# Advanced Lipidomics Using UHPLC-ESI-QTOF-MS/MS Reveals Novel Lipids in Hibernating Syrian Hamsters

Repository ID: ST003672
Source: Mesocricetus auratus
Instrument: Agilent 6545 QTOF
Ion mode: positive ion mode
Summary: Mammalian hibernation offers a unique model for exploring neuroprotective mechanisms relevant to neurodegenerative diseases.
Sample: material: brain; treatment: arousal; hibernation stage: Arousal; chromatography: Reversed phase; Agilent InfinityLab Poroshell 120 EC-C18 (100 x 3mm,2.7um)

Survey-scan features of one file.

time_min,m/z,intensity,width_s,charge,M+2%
9.39,566.319,2.6e3,14,1,-
9.39,1199.331,1.5e3,16,-,-
9.39,602.490,1.3e3,12,1,-
9.41,962.566,1.5e3,20,-,-
9.42,822.649,5.8e3,27,-,-
9.42,1346.093,2.9e3,11,1,42
9.42,1616.154,2.2e3,10,1,52
9.42,1216.352,1.6e3,11,1,-
9.42,1188.335,1.2e3,14,2,-
9.44,1199.833,1.9e3,15,2,-
9.44,1213.341,7.8e2,14,-,-
9.44,1211.350,7.3e2,12,2,-
9.46,877.663,4.3e3,15,1,19
9.46,866.576,4.0e3,18,-,-
9.46,1572.116,2.0e3,13,1,-
9.46,1551.620,1.0e3,12,1,88
9.46,1636.117,8.3e2,6,2,-
9.46,1615.624,8.1e2,5,-,-
9.46,1222.331,7.1e2,12,2,-
9.47,1542.646,6.5e3,9,1,19
9.47,771.576,4.3e3,13,2,-
9.47,1550.132,3.1e3,14,1,-
9.47,1558.121,1.5e3,11,1,46
9.47,1216.855,1.5e3,11,2,-
9.47,1235.335,1.4e3,13,2,-
9.47,1568.623,1.1e3,8,2,-
9.47,824.071,1.0e3,10,-,-
9.47,1624.140,8.5e2,11,1,-
9.47,1182.352,8.2e2,10,2,-
9.47,791.057,7.5e2,8,-,-
9.47,1191.336,7.4e2,13,2,-
9.49,692.522,2.0e3,12,1,-
9.49,541.307,1.9e3,17,-,-
9.49,880.551,1.8e3,20,1,-
9.49,1203.356,1.1e3,10,2,-
9.49,1310.327,7.5e2,11,2,-
9.51,877.043,3.8e3,16,-,-
9.51,877.544,1.9e3,18,1,-
9.51,1256.329,1.8e3,12,2,-
9.51,773.082,9.2e2,14,-,-
